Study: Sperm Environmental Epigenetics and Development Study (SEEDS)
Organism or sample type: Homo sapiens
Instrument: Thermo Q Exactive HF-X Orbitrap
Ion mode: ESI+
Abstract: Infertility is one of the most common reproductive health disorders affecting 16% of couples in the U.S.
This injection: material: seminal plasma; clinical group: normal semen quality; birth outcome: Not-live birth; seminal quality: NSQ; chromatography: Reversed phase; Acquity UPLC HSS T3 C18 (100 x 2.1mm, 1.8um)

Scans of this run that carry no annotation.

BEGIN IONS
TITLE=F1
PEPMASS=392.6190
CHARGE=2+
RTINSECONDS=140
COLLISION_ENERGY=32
70.0290 439
70.0649 944
87.0554 577
110.0718 301
116.0712 846
158.0927 405
196.0606 436
254.1249 724
308.0461 393
335.0887 458
335.5919 277
383.6108 789
384.1136 305
392.6204 999
END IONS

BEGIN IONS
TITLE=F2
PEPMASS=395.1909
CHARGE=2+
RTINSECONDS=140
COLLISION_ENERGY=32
72.0808 164
84.0445 362
84.0809 371
101.0712 132
102.0551 134
110.0712 139
120.0809 999
129.1024 778
239.1539 121
240.1344 200
262.1408 196
337.1506 378
373.1729 235
476.9146 138
END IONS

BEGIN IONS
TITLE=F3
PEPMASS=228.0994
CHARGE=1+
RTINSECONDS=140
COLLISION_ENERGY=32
55.9346 79
165.8994 51
182.1161 36
183.9122 999
184.1095 489
184.9132 41
185.9246 53
196.9180 49
201.9227 307
203.9373 65
209.9260 40
213.9233 181
219.9312 70
228.0968 445
END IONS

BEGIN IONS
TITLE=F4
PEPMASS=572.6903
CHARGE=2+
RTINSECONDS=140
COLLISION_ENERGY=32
84.0449 212
84.0808 372
110.0716 320
129.1024 371
195.0874 155
276.1550 193
299.5771 139
358.0708 170
421.1157 145
499.1609 262
520.6844 734
521.1900 371
563.6879 322
572.6910 999
END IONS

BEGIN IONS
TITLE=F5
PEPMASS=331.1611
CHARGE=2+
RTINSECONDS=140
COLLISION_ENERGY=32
70.0287 462
72.0808 658
84.0806 241
129.1021 999
134.0454 133
145.0603 183
173.0549 194
226.1195 402
239.1511 280
240.1327 249
262.1391 244
372.1867 162
373.1726 358
390.1941 184
END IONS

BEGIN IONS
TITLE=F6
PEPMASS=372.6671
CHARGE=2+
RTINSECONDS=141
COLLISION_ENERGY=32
70.0652 999
87.0553 350
88.0393 229
102.0548 193
112.0872 112
116.0707 716
196.0612 93
199.0720 107
216.0985 214
255.1103 97
326.1237 144
355.6409 274
386.2127 158
501.2415 317
END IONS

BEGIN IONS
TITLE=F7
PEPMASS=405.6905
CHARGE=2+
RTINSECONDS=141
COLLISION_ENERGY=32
84.0445 281
84.0809 498
110.0714 808
129.1022 531
159.0765 103
240.1359 121
350.1480 99
352.6537 202
370.1740 133
378.1370 183
383.6795 229
396.6853 126
397.1777 325
405.6908 999
END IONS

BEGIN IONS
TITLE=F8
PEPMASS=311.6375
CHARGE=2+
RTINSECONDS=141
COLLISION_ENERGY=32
60.0444 411
72.0808 196
88.0389 155
105.0654 153
106.0499 463
127.0870 140
130.0502 150
136.0759 301
137.0783 319
147.0763 324
148.0799 169
187.1075 999
215.1014 202
216.0979 286
END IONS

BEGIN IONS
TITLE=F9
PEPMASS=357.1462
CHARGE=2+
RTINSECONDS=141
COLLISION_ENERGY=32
70.0288 186
70.0652 999
88.0393 257
112.0867 88
116.0707 586
167.0447 96
185.0562 263
195.0412 78
255.1065 108
300.1066 78
484.1789 74
501.2425 187
598.2238 90
599.2034 87
END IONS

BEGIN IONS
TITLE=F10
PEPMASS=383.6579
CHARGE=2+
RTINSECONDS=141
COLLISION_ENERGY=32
70.0649 99
84.0441 84
84.0808 63
102.0550 37
110.0709 44
216.8398 52
254.1242 69
335.1314 150
366.6256 53
375.1361 52
375.6286 61
383.6583 999
386.2109 60
744.3149 41
END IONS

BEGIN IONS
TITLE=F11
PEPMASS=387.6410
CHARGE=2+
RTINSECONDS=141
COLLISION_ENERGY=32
70.0654 62
84.0444 289
101.0709 95
102.0554 102
130.0501 499
147.0765 999
195.0768 87
213.0864 79
241.0811 173
258.1084 50
369.1389 52
369.6219 55
378.6316 103
387.6401 134
END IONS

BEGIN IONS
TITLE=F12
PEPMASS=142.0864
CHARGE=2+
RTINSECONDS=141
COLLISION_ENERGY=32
70.0650 228
84.9587 146
86.0589 202
96.0434 211
96.0806 218
98.3160 125
117.6100 151
125.0238 272
131.9825 154
142.0870 999
END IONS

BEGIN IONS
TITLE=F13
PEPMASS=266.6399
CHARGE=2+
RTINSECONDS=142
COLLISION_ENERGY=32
70.0649 585
72.0806 529
84.0443 872
102.0550 277
110.0716 856
156.0771 332
179.0535 326
183.1128 999
197.0654 266
248.9894 424
276.6307 341
285.0211 272
285.6330 250
286.1487 344
END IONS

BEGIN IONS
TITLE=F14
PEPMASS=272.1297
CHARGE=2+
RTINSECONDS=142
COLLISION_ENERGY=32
53.8061 160
59.1469 153
70.0659 243
72.0808 326
84.0444 947
84.0811 242
152.3982 196
183.9132 249
195.0750 171
209.0980 181
254.6135 251
255.1080 250
258.9005 190
272.1275 999
END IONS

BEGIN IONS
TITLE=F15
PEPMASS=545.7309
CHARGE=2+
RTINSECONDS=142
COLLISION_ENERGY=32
84.0445 116
84.0808 166
101.0710 92
110.0715 339
129.1024 258
167.0920 65
195.0878 134
276.1565 94
355.1226 65
472.2056 141
472.7077 65
536.7299 89
537.2224 73
545.7318 999
END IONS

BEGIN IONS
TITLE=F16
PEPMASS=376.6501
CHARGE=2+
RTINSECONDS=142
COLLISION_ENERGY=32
70.0652 59
87.0547 30
155.0436 42
252.0567 105
255.1083 42
319.6238 54
328.1258 108
328.6236 31
368.1372 86
368.6389 31
376.6502 999
386.2133 58
404.1849 33
501.2400 121
END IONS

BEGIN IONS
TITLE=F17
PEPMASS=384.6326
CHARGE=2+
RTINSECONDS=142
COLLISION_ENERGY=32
70.0652 438
224.0350 216
241.0607 232
254.1242 671
269.0446 216
269.5870 183
270.0956 184
327.1026 266
336.1075 226
366.6231 476
367.1219 222
375.6280 999
376.1265 367
384.6338 885
END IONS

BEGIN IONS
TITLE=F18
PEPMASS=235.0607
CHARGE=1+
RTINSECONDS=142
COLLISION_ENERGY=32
102.0547 20
189.1317 48
216.9981 9
217.0484 36
235.0605 999
END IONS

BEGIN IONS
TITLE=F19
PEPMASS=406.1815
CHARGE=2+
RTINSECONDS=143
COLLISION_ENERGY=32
72.0806 195
84.0446 715
84.0809 840
102.0553 453
110.0715 947
129.1024 999
226.0832 175
240.1340 277
350.1419 162
352.6537 148
378.1389 283
383.6831 198
397.1787 869
397.6831 515
END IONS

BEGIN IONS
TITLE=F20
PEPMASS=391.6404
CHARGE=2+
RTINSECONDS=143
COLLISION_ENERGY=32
70.0653 405
84.0442 191
84.0806 187
86.0966 193
87.0553 242
110.0720 300
129.1019 260
149.0236 614
254.1245 506
276.5953 212
299.0709 224
382.6344 723
383.1328 253
391.6408 999
END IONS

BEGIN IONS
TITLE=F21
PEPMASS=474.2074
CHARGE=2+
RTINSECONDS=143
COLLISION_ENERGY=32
70.0655 237
88.0395 487
129.1024 559
133.0611 999
186.1240 242
227.0664 269
244.0929 556
261.1522 200
370.2088 163
445.2383 456
456.6895 179
474.2093 237
532.2689 154
704.3245 544
END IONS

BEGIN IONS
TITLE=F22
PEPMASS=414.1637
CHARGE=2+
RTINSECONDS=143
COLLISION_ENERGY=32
60.0445 192
70.0653 212
84.0448 257
84.0810 398
129.1012 274
283.1211 210
338.6412 444
339.1351 537
347.6456 481
348.1432 539
396.6414 247
405.1613 999
405.6628 690
414.1669 804
END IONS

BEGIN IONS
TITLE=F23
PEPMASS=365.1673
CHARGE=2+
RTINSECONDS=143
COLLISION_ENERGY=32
70.0288 259
70.0653 999
87.0553 577
88.0394 219
116.0707 759
168.0291 138
185.0561 262
255.1103 123
272.1365 113
386.2156 158
387.1612 106
501.2395 579
557.1953 98
616.2558 219
END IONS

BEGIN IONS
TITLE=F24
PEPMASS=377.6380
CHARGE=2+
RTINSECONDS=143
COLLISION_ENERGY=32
70.0652 740
84.0447 678
84.0810 827
87.0556 620
116.0704 522
129.1025 999
252.0575 694
320.1296 535
328.6253 843
337.1500 422
368.6366 837
369.1257 423
373.1698 428
502.2429 767
END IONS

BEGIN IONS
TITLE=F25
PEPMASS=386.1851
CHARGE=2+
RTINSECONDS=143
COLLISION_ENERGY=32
72.0808 562
84.0446 444
84.0808 397
129.1023 999
134.0448 195
226.1249 204
239.1523 222
240.1337 356
262.1390 358
337.1548 485
355.1609 386
372.1894 209
373.1731 446
390.2006 170
END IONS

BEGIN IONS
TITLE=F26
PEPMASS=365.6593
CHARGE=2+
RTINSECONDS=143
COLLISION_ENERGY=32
70.0291 235
70.0652 999
87.0554 597
88.0391 227
116.0705 723
168.0300 90
185.0561 325
255.1105 108
386.2139 134
387.1685 84
501.2424 440
502.2402 103
599.2150 80
616.2681 155
END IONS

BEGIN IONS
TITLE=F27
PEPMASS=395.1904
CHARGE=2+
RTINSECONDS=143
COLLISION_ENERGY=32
72.0808 585
84.0445 533
84.0809 288
102.0551 194
129.1023 999
134.0448 233
239.1510 219
240.1342 360
262.1398 416
337.1498 361
355.1611 576
372.1854 195
373.1724 453
390.1981 210
END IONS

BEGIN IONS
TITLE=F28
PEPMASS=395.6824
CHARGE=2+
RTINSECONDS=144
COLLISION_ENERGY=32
72.0808 685
84.0444 548
84.0808 301
102.0549 235
129.1023 999
134.0446 209
239.1504 216
240.1339 414
262.1395 444
337.1505 316
355.1613 635
372.1879 180
373.1727 525
390.1967 205
END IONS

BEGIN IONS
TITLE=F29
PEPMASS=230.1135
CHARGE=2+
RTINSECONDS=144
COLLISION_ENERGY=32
70.0652 152
82.0651 263
84.0444 404
110.0601 999
116.0704 163
128.0707 303
156.5870 816
165.5922 195
175.1189 525
212.1018 173
221.1082 133
286.1507 350
304.1607 236
330.1771 122
END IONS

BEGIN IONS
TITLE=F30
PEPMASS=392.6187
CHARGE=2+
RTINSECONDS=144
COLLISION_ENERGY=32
70.0289 397
70.0653 999
87.0552 397
88.0396 547
116.0706 581
133.0616 539
196.0612 291
254.1253 601
335.0901 286
374.6178 315
383.1358 440
383.6228 508
392.6242 608
540.1960 409
END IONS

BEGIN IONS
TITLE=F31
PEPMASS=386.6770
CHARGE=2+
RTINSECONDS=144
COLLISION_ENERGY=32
72.0809 721
84.0445 411
84.0808 355
129.1023 999
134.0449 185
181.0608 138
239.1504 175
240.1339 324
262.1397 363
337.1499 265
355.1611 542
372.1870 153
373.1727 374
390.1984 132
END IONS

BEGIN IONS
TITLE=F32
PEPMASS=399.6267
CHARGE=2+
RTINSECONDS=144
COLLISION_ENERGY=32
70.0651 999
72.0807 619
87.0552 496
116.0711 620
147.0773 422
152.0704 738
196.0606 548
254.1237 767
270.0182 473
293.5872 735
342.0956 703
342.6085 872
355.1683 548
391.1132 651
END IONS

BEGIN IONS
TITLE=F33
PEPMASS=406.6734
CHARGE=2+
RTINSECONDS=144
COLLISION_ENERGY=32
72.0809 251
84.0445 380
84.0808 140
101.0711 113
102.0550 323
129.1022 372
239.1500 135
240.1341 128
262.1398 108
355.1611 230
397.6679 999
398.1695 309
406.6734 903
772.3499 106
END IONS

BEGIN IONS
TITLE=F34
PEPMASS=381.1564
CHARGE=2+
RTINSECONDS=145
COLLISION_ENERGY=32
60.0448 148
70.0653 999
76.0391 89
84.0445 86
88.0394 209
110.0716 206
133.0611 329
163.0714 204
185.0931 82
227.0654 98
242.1190 94
244.0929 217
260.1259 152
502.1874 136
END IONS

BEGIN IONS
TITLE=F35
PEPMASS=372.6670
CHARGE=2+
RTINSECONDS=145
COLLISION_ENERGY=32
70.0291 95
70.0652 999
87.0554 330
88.0393 267
102.0546 143
116.0706 722
129.1021 170
196.0613 106
216.0976 210
244.0924 94
326.1172 106
355.6398 224
386.2152 113
501.2413 327
END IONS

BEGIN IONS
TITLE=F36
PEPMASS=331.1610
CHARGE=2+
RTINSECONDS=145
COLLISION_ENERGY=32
70.0288 416
72.0808 634
84.0808 226
129.1023 999
134.0446 141
145.0608 202
173.0556 192
226.1187 420
239.1506 205
240.1344 286
262.1403 209
372.1877 198
373.1726 338
390.1975 156
END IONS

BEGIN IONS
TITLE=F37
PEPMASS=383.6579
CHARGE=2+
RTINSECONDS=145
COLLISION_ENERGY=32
70.0654 64
72.0808 372
84.0445 74
110.0713 75
129.1016 59
227.0672 37
284.0884 72
335.1317 120
337.1486 38
355.1618 122
375.1429 50
383.6577 999
386.2159 46
744.3176 42
END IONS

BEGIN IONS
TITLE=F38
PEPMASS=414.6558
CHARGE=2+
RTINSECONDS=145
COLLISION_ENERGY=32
84.0445 295
84.0809 239
226.1025 404
283.6153 365
284.1105 291
292.6214 368
339.1317 416
339.6302 216
348.1368 562
350.1348 380
396.6458 176
405.6507 929
406.1507 435
414.6560 999
END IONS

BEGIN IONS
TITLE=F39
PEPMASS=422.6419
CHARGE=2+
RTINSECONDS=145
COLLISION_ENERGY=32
70.0287 333
84.0444 565
84.0808 682
102.0548 356
129.1022 360
300.6065 242
335.1171 285
347.1197 418
356.1187 259
404.6315 915
405.1314 420
413.6368 999
414.1379 427
422.6408 509
END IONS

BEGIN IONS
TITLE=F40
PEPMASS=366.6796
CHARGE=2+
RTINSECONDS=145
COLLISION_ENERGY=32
70.0289 291
70.0653 999
87.0554 591
88.0395 269
102.0549 194
116.0708 746
117.0743 169
141.0662 323
159.0762 482
185.0558 255
187.0726 212
502.2446 377
546.2883 288
617.2657 175
END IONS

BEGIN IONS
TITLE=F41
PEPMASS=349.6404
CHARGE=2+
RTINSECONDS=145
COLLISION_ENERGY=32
70.0652 290
74.0601 251
84.0441 326
88.0393 273
110.0715 999
120.0655 253
136.0396 237
140.0338 241
221.1038 340
226.1029 226
239.1145 224
249.0981 264
283.6150 331
292.6203 409
END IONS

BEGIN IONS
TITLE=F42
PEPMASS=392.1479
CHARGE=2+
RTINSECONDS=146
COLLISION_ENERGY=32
70.0652 635
84.0447 252
88.0393 755
133.0609 999
185.0537 226
227.0665 231
244.0926 352
254.1246 470
299.0658 251
374.6296 267
382.6345 518
383.1348 321
383.6319 331
540.2021 988
END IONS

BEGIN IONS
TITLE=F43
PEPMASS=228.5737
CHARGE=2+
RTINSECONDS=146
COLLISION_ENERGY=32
70.0654 168
84.0444 708
110.0713 286
142.0863 245
156.0769 288
169.5547 168
182.1174 175
183.9123 955
197.5487 142
201.9228 315
206.0633 999
206.5648 160
213.9235 167
230.9983 193
END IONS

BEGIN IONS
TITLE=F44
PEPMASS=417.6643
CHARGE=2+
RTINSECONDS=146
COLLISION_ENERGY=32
72.0808 398
84.0447 64
101.0711 38
130.0500 342
147.0765 999
173.0562 70
226.1197 55
227.1028 48
244.1292 92
246.1446 116
272.1235 90
417.6646 63
END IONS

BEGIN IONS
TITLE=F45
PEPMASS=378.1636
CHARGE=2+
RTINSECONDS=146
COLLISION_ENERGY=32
72.0809 588
84.0445 395
84.0809 216
88.0392 90
129.1023 999
134.0448 99
181.0610 152
222.1234 110
226.1191 107
227.0655 112
240.1341 413
337.1507 282
355.1613 326
373.1719 494
END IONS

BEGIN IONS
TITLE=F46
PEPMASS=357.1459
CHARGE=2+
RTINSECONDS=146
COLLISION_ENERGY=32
70.0292 154
70.0653 999
72.0808 278
84.0807 91
87.0551 90
88.0393 289
116.0707 616
129.1030 113
167.0447 111
185.0568 199
195.0420 85
501.2386 147
581.1919 89
598.2249 117
END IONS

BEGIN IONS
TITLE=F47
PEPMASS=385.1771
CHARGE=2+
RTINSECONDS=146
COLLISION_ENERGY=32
70.0654 288
84.0810 799
110.0721 520
129.1027 943
247.1207 290
250.0812 329
254.1265 250
265.1318 323
293.1260 347
354.1789 277
363.1817 999
366.6194 298
375.6252 420
376.1284 308
END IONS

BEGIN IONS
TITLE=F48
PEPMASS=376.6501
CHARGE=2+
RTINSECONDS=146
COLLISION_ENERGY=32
84.0446 323
84.0809 196
86.0969 162
102.0549 74
110.0714 999
129.1021 188
143.1180 194
167.0912 65
195.0861 102
225.0966 67
276.1541 69
376.6506 319
424.1880 77
438.8523 70
END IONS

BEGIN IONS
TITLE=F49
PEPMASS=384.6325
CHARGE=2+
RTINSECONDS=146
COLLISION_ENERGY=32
70.0650 471
72.0811 870
84.0443 287
84.0811 645
110.0721 460
129.1024 665
196.0607 292
254.1262 307
335.6344 419
356.1653 486
363.1839 999
366.6265 263
375.6342 537
376.1338 265
END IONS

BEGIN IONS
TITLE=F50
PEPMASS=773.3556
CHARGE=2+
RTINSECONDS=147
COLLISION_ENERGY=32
110.0714 476
129.1024 58
187.1443 85
195.0875 56
225.0980 51
276.1552 52
352.1990 71
666.2918 120
666.7935 41
699.8304 56
764.3522 55
764.8468 40
773.3546 999
1194.5211 50
END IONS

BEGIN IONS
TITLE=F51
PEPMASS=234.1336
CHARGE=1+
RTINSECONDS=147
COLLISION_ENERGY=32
86.0965 170
96.0442 45
103.0396 41
128.1071 242
132.1017 234
142.0504 62
145.0502 42
152.1069 132
170.1179 145
174.1120 193
188.1282 999
198.1128 208
216.1207 66
234.1320 627
END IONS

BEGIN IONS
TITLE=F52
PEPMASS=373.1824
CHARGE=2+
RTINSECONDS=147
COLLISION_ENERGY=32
70.0653 999
87.0553 364
88.0395 272
102.0551 154
116.0707 716
129.1020 169
196.0598 111
199.0697 122
216.0974 172
255.1096 119
326.1226 106
355.6398 200
386.2162 147
501.2441 275
END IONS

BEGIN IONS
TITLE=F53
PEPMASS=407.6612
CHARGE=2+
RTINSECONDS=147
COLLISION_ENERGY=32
72.0808 301
84.0445 479
84.0807 197
88.0391 135
101.0713 115
102.0550 315
129.1023 366
240.1356 146
355.1623 146
356.1633 148
389.6558 139
398.1701 999
398.6678 408
399.1180 122
END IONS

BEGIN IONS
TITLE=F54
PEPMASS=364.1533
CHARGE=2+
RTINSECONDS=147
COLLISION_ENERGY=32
70.0292 101
70.0652 999
84.0445 225
84.0812 93
87.0552 125
88.0394 320
102.0554 76
110.0715 110
112.0873 83
116.0706 511
129.1025 146
181.0620 79
354.6535 111
355.6452 118
END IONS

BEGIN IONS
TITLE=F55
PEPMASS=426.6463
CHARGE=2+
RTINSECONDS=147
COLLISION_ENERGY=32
70.0286 236
72.0805 235
84.0443 553
84.0808 379
110.0718 433
337.1505 285
351.1158 259
390.6226 477
399.6329 999
400.1300 489
408.6395 848
409.1372 218
417.6373 269
426.6423 309
END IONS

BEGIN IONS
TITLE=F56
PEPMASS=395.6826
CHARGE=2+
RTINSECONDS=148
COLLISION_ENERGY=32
72.0808 652
84.0445 457
84.0806 301
101.0709 172
102.0543 226
129.1025 999
134.0445 186
239.1493 177
240.1340 354
262.1385 369
337.1473 234
355.1616 625
372.1863 202
373.1728 513
END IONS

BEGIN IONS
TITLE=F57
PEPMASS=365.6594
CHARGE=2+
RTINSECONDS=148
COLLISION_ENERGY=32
70.0289 195
70.0654 999
87.0553 576
88.0395 297
110.0708 94
116.0706 721
159.0773 123
185.0567 226
255.1043 99
272.1377 95
386.2083 101
501.2408 401
502.2356 103
557.2000 107
END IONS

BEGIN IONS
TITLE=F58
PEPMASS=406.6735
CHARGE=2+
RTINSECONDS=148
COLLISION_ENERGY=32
72.0808 194
84.0444 417
84.0807 162
101.0707 131
102.0550 297
110.0718 112
129.1022 423
239.1514 143
240.1349 151
355.1616 198
397.6691 999
398.1701 291
406.6724 775
772.3394 112
END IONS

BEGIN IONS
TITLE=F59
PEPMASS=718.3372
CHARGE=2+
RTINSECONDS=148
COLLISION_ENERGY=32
110.0714 458
138.0661 31
164.1184 114
209.1397 251
237.1345 139
253.0923 33
334.1509 34
532.3198 54
654.2856 57
709.3374 59
709.8298 52
718.3401 999
784.4016 64
1199.5475 71
END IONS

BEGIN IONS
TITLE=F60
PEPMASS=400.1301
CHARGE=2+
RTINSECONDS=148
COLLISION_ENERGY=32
70.0653 129
72.0810 109
110.0711 142
305.1014 79
314.1048 81
333.6101 111
334.1058 79
342.0966 83
342.6150 273
355.1611 107
371.6179 95
391.1194 148
391.6149 86
400.1284 999
END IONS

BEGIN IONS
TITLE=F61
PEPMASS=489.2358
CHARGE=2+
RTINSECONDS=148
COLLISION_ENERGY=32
70.0653 48
72.0810 62
84.0807 53
112.0870 40
117.1015 49
129.1022 101
143.0810 43
173.0924 67
175.1198 87
228.1333 60
262.1396 138
474.2320 269
474.7285 80
489.2394 999
END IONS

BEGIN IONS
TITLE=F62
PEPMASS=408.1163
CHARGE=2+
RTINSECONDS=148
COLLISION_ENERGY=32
70.0653 534
72.0807 317
84.0445 999
84.0812 549
86.0960 346
88.0394 910
102.0548 301
110.0718 584
129.1022 546
133.0608 722
389.6494 297
398.6726 788
399.1046 644
399.6089 379
END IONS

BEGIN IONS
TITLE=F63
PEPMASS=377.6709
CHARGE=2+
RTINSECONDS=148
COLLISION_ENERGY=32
72.0808 578
84.0443 363
84.0810 245
88.0390 101
110.0715 105
129.1023 999
181.0613 119
222.1255 132
226.1187 120
240.1342 452
337.1501 352
355.1610 369
373.1722 500
377.6727 163
END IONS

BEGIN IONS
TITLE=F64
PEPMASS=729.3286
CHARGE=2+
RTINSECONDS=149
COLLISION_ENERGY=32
110.0714 152
164.1190 36
209.1408 42
374.1451 38
532.3246 34
656.2914 42
665.2822 173
665.7843 84
674.2460 58
720.3099 69
720.8095 63
729.3311 999
784.4080 36
926.3385 41
END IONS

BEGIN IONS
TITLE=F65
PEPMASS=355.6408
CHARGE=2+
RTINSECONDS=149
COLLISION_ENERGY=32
70.0653 366
72.0808 999
84.0446 212
84.0807 170
88.0393 157
110.0715 850
116.0711 147
129.1020 206
164.1187 82
181.0612 97
209.1393 156
226.1202 78
237.1358 92
284.0920 92
END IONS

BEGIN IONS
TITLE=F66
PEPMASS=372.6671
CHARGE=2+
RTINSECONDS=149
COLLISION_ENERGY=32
70.0287 109
70.0653 999
87.0555 379
88.0392 237
102.0552 135
112.0869 122
116.0707 678
216.0998 189
226.0826 138
326.1247 100
355.6393 220
386.2115 116
501.2398 317
630.2584 130
END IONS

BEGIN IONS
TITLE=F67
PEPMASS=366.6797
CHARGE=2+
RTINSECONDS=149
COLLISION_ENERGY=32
72.0807 301
84.0444 294
84.0811 162
101.0708 154
102.0553 407
124.0402 228
129.1025 281
141.0659 781
147.1139 150
159.0764 999
187.0716 519
257.1617 156
258.1422 264
546.2883 584
END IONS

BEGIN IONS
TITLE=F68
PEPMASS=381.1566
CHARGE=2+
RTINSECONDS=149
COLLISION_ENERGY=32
60.0444 143
70.0652 999
84.0442 91
88.0391 180
110.0715 91
133.0603 344
163.0711 176
227.0670 104
242.1127 124
244.0926 288
259.1028 84
260.1219 144
286.1248 98
502.1819 112
END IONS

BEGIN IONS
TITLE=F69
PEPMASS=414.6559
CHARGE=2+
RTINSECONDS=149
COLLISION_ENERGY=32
84.0444 209
84.0811 265
226.1032 362
283.6158 436
284.1104 276
292.6189 251
339.1330 363
339.6273 170
348.1357 480
350.1331 453
396.6462 164
405.6512 999
406.1511 341
414.6555 979
END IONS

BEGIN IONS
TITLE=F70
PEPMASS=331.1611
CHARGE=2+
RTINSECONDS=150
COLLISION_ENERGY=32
70.0288 403
72.0809 667
84.0809 245
101.0705 122
129.1024 999
145.0610 203
173.0557 179
226.1185 438
239.1501 234
240.1337 324
262.1400 220
372.1908 169
373.1736 302
390.1983 165
END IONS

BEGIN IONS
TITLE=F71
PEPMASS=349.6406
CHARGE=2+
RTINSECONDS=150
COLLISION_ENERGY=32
74.0599 285
84.0444 296
88.0394 214
110.0716 999
120.0656 268
136.0397 288
140.0340 262
158.0444 190
203.0617 181
221.1042 363
239.1127 212
249.0994 272
257.1295 184
368.1572 294
END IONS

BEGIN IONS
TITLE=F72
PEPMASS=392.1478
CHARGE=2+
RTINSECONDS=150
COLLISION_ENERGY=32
70.0653 730
88.0396 713
110.0713 387
133.0608 999
149.0236 647
227.0661 269
244.0944 276
254.1241 602
277.0903 251
299.0657 248
334.1118 264
382.6356 659
383.1355 460
540.1993 905
END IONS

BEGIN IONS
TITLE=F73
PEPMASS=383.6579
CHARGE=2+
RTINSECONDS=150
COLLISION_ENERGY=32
70.0649 98
72.0807 111
84.0440 77
110.0715 89
112.0871 85
129.1024 42
155.0420 105
268.1269 97
335.1314 107
355.1709 63
366.1275 135
383.6581 999
386.2162 54
744.3193 53
END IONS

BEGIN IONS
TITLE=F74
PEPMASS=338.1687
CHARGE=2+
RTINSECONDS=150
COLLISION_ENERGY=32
72.0809 939
84.0444 933
84.0812 465
101.0708 251
102.0548 292
129.1022 903
130.0869 459
147.1126 652
181.0616 276
257.1581 344
258.1448 999
275.1698 321
355.1608 636
431.2634 208
END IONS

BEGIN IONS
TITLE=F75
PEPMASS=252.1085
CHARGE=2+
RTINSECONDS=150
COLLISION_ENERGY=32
84.0446 258
110.0715 719
136.0758 849
176.0816 260
206.0921 294
215.5896 289
221.1030 865
235.5871 999
244.1009 296
249.0979 902
261.0977 211
286.1518 202
289.0930 226
430.1712 532
END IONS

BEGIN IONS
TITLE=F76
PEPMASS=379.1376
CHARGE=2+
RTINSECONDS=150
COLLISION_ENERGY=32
84.0445 178
84.0810 90
110.0717 86
129.1022 182
298.6045 130
313.6080 93
320.6183 100
335.6201 271
357.1216 90
361.1288 87
364.1314 207
370.1317 291
370.6319 96
379.1346 999
END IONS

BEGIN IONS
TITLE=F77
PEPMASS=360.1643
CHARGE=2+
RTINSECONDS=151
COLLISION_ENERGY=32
70.0651 88
72.0808 146
84.0806 182
87.0549 114
88.0393 76
110.0715 999
129.1026 251
140.0699 101
164.1178 108
209.1401 175
237.1348 94
334.1526 107
352.1592 107
355.4176 143
END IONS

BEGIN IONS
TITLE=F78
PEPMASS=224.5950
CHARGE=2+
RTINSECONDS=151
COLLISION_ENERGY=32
84.0444 272
110.0714 224
130.0501 145
151.5605 138
156.0768 443
202.0861 254
207.0323 139
208.0328 230
209.0320 111
210.0119 76
216.0812 148
227.0414 999
228.0226 154
229.0080 107
END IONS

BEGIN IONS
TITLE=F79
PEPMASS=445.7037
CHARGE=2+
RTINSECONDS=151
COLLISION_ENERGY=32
84.0444 443
84.0809 343
110.0715 611
129.1019 407
136.0760 645
167.0909 155
195.0859 260
212.1033 159
276.1548 190
363.1716 173
436.6976 744
437.1923 999
437.6925 273
445.7050 219
END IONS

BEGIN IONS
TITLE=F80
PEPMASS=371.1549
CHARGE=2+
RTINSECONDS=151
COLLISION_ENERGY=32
84.0445 137
84.0808 396
97.9607 79
102.0549 117
108.9052 72
110.0721 126
129.1025 999
138.0556 145
216.1335 294
241.1967 92
242.1780 78
302.7858 94
596.2617 93
719.3143 286
END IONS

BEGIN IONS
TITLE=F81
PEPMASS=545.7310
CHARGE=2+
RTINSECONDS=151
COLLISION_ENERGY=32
84.0445 116
84.0808 179
110.0713 309
129.1022 242
167.0921 61
195.0876 113
227.0661 70
244.0933 92
276.1556 95
432.7009 65
472.2045 148
472.7055 67
536.7292 88
545.7311 999
END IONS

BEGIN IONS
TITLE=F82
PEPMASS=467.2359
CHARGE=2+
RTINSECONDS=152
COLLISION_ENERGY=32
83.0602 44
110.0715 936
111.0759 34
138.0669 34
155.0929 76
156.0771 227
266.1290 42
398.7091 111
449.7173 61
458.7279 64
467.2380 999
543.9348 34
778.4091 44
796.4101 61
END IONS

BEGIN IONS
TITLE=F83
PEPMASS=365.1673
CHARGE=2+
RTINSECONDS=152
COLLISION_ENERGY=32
70.0654 247
84.0445 999
84.0808 274
87.0557 137
102.0549 143
110.0714 508
116.0708 156
129.1027 207
181.0614 118
195.0878 162
358.8172 113
360.1682 131
424.1919 111
424.6913 270
END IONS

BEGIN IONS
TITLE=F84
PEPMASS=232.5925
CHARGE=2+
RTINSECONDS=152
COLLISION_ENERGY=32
72.0447 343
74.0601 599
86.0967 291
110.0715 606
118.0507 308
144.1024 232
156.0768 999
183.9125 970
199.9446 276
201.9234 223
213.9217 579
217.9531 381
218.9431 383
319.1447 251
END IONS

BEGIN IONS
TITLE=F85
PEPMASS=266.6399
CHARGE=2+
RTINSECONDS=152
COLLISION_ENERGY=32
72.0811 453
84.0443 663
84.0811 249
110.0711 558
129.1025 999
156.0774 271
183.1131 816
198.1250 242
226.1186 456
244.1297 471
248.9883 241
276.6295 304
357.2129 257
462.2525 358
END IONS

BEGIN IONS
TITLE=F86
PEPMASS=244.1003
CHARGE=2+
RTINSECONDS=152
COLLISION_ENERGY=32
110.0712 426
136.0759 999
165.0551 217
176.0822 266
182.0813 153
215.5898 184
221.1055 854
226.0690 280
235.5876 734
236.0883 165
249.0984 921
261.0984 348
289.0937 266
430.1697 249
END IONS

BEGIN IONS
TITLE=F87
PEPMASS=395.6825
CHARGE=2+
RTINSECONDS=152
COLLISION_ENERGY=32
72.0808 610
84.0444 540
84.0807 297
102.0551 245
129.1024 999
134.0447 220
239.1505 202
240.1338 356
262.1408 423
337.1510 282
355.1617 620
372.1876 185
373.1728 448
390.1959 195
END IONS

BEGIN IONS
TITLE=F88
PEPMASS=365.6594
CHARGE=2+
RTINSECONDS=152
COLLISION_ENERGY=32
70.0290 225
70.0652 999
84.0445 274
87.0552 562
88.0392 289
110.0719 161
116.0707 655
130.0504 162
138.0549 357
168.0667 228
185.0555 247
220.0639 430
237.0902 191
501.2406 440
END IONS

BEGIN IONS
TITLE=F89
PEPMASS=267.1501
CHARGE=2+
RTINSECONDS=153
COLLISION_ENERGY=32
84.0443 101
84.0807 225
86.0964 162
106.0499 114
110.0715 77
129.1023 999
183.1133 126
198.1236 240
226.1186 399
244.1291 561
260.1959 132
339.2035 82
357.2130 282
462.2545 325
END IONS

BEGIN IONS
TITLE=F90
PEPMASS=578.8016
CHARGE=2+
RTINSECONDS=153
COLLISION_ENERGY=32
84.0809 86
110.0714 113
129.1023 242
130.0503 64
140.0707 54
147.0765 80
195.0874 75
203.1026 147
231.0981 108
234.1083 104
240.1339 96
419.2242 70
556.2835 88
578.8019 999
END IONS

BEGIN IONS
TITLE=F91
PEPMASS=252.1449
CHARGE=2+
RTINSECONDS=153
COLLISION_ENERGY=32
84.0446 393
110.0719 745
136.0756 838
176.0825 317
199.0955 231
215.5903 237
221.1032 809
235.5867 999
244.1008 216
249.0976 924
261.0984 182
286.1497 296
289.0910 185
430.1735 570
END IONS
